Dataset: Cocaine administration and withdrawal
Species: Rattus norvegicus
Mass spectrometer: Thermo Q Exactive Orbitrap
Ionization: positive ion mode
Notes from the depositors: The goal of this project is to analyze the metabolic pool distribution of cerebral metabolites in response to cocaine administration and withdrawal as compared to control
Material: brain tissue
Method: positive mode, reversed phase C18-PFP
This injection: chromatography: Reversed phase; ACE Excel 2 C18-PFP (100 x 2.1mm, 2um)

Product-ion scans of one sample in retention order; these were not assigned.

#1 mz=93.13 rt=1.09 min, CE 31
57.08 11
75.05 100

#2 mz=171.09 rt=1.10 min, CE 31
124.08 100
125.08 8
153.01 29
154.12 3

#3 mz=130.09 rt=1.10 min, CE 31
84.10 100

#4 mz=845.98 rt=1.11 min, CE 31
423.35 36
486.89 48
507.38 100
649.98 51
673.32 25
828.79 85

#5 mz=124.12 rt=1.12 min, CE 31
68.26 1
78.16 1
80.18 5
81.13 2
95.28 5
96.06 2
97.09 1
106.11 2
107.20 3
124.09 100

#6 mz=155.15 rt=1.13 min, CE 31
107.18 9
108.14 27
109.19 27
136.08 6
137.09 100
138.13 97

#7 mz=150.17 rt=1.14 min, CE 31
104.10 31
133.04 100

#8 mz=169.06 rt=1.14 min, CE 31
123.13 3
126.07 5
141.04 100
142.08 6
151.07 15
152.09 31
153.12 3

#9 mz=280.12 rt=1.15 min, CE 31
262.11 100

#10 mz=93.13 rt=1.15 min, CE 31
57.10 7
75.15 100

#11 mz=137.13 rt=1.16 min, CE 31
64.08 3
65.04 14
73.13 3
81.14 16
85.11 4
86.22 2
90.13 6
94.13 6
95.16 8
99.43 2
100.09 6
108.22 8
109.00 4
110.04 3
118.44 10
119.06 80
121.15 3
137.13 100

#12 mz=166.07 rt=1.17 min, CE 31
120.12 4
131.10 3
148.93 100
